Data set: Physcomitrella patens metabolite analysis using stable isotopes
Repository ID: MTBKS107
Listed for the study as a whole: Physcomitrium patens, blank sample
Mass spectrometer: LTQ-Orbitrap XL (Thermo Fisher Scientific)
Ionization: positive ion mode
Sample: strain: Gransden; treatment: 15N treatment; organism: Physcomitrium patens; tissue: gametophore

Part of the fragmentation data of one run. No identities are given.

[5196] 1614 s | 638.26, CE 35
620.28 1000
619.47 429
610.33 32
471.24 34
470.27 66

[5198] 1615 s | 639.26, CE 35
622.20 336
621.28 1000
620.46 466
619.20 155
471.23 87

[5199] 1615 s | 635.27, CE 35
617.22 1000
468.22 70

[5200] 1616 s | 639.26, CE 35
622.20 1000
472.21 48

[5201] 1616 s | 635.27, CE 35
618.20 1000
469.25 48

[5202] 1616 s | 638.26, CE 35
620.20 1000
619.21 375
609.21 42
470.20 65

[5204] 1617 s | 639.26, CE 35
622.23 328
621.30 1000
620.46 346
619.37 187
471.22 79

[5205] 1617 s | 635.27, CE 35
617.20 1000
468.26 71

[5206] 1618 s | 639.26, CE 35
622.22 1000
472.25 53

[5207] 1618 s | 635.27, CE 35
618.28 1000
617.38 185
469.21 61
468.24 36

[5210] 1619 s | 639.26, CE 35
622.22 281
621.26 1000
620.26 248
619.20 171
471.21 78

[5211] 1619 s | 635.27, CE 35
617.22 1000
468.19 76

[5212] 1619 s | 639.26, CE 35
622.14 1000
472.32 53

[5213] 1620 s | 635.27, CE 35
618.29 1000
617.45 266
608.24 33
469.25 61
468.15 36

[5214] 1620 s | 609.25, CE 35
591.27 1000
590.38 120
547.33 80
470.20 33

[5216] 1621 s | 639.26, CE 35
622.24 366
621.25 1000
620.46 483
619.28 254
471.29 102

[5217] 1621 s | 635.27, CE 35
617.21 1000
468.15 73

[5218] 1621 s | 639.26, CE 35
622.23 1000
472.19 51

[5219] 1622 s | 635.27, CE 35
618.28 1000
617.42 449
608.35 39
469.29 65
468.18 64

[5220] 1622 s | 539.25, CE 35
521.28 817
520.45 287
503.14 138
495.31 132
481.35 82
455.25 365
391.20 97
291.09 585
273.20 443
255.20 614
254.52 125
237.25 99
213.19 235
211.22 159
207.14 575
197.22 1000
189.12 219
179.22 90

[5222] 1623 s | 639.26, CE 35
622.25 313
621.23 1000
620.22 294
619.22 297
609.20 38
471.23 85

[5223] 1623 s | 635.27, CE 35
617.22 1000
468.19 74

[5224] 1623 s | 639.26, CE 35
622.23 1000
472.26 63

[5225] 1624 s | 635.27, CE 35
618.29 1000
617.67 524
608.40 46
469.32 70
468.23 54

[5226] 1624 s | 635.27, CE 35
619.18 1000
618.22 814
609.23 157
608.40 42
469.22 102
399.22 97

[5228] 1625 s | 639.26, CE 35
622.23 292
621.21 1000
620.25 283
619.26 245
609.21 38
471.28 78

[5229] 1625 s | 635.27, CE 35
617.24 1000
616.09 42
480.27 33
468.19 78

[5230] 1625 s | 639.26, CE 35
622.19 1000
472.21 55

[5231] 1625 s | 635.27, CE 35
618.28 1000
617.48 385
608.25 50
590.37 31
469.32 58
468.21 52

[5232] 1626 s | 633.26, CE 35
615.20 1000
605.20 156
472.32 33
466.11 97
396.21 146

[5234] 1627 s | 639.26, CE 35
622.20 326
621.21 1000
620.41 422
619.26 224
609.19 42
471.20 86

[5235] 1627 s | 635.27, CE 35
617.20 1000
468.19 78

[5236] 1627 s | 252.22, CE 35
234.21 46
207.12 1000

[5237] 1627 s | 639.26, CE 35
622.17 1000
472.27 60

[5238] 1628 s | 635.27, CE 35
618.34 1000
617.72 201
608.39 53
590.34 31
469.21 58

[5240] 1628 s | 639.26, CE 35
622.27 323
621.25 1000
620.31 318
619.25 182
609.24 39
471.25 82

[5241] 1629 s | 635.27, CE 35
617.24 1000
468.19 77

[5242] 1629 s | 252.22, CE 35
234.18 33
207.07 1000

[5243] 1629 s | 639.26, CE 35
622.24 1000
472.28 49

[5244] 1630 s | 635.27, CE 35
618.24 1000
617.42 314
608.19 58
590.38 32
469.19 65
468.15 43

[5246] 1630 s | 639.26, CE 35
622.28 333
621.26 1000
620.45 484
619.24 198
609.16 34
593.27 34
483.27 32
471.22 99

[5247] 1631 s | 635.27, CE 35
617.25 1000
468.20 69

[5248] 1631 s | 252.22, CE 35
234.10 44
207.09 1000

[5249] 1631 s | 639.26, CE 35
622.24 1000
472.23 48
471.43 34

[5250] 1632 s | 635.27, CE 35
618.28 1000
617.25 182
608.26 40
590.41 32
469.21 63
468.13 35

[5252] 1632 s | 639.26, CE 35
622.22 382
621.27 1000
620.48 456
619.28 194
609.20 38
593.33 30
500.98 30
471.23 105

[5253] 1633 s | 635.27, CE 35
617.22 1000
468.15 81

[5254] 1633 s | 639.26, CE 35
622.23 1000
472.17 58

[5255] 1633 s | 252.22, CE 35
234.14 54
207.13 1000

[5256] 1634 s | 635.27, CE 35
618.14 1000
608.37 38
590.25 32
469.24 55

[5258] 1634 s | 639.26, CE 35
622.28 343
621.26 1000
620.48 487
619.19 189
609.17 41
483.12 31
472.24 33
471.17 96
470.36 30

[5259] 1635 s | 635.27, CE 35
617.20 1000
480.32 31
468.23 87

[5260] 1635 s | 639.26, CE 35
622.22 1000
472.26 61

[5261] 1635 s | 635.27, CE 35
618.14 1000
608.25 45
469.20 54

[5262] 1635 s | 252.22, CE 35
234.16 91
207.07 1000

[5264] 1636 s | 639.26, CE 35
622.24 372
621.26 1000
620.44 448
619.29 195
609.20 39
483.20 33
471.25 82
470.47 35

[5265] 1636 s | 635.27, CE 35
617.25 1000
468.22 72

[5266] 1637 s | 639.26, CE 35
622.24 1000
472.21 56

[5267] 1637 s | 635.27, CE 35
618.28 1000
617.37 142
608.32 40
590.23 37
469.30 59

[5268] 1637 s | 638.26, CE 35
620.20 1000
619.23 298
610.26 55
609.14 48
592.26 32
470.21 62

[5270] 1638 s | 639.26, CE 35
622.30 316
621.30 1000
620.41 392
619.21 169
501.23 32
483.19 34
471.20 83
470.45 38

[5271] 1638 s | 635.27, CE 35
617.21 1000
468.17 78

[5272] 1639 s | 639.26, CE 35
622.21 1000
472.18 59

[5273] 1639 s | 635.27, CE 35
618.30 1000
617.65 167
608.32 36
469.22 68
468.28 30

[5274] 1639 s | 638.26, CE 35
620.22 1000
619.37 429
610.19 49
609.23 50
470.21 73

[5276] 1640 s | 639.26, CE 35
622.18 328
621.31 1000
620.40 381
619.24 185
471.24 74
470.49 33

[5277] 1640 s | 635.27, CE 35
617.27 1000
468.16 81

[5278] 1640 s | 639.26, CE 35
622.27 1000
621.65 177
472.24 69
471.23 34

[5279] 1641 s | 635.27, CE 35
618.20 1000
608.15 40
469.29 55

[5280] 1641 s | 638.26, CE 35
620.19 1000
619.26 345
610.23 46
609.20 45
592.25 36
470.24 70

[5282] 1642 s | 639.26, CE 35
622.25 316
621.27 1000
620.23 256
619.30 160
471.29 77
470.47 35

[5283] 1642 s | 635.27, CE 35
617.19 1000
468.17 80

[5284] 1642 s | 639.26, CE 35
622.16 1000
472.25 59

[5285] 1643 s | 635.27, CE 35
618.25 1000
617.36 208
608.25 44
469.18 74
468.19 35
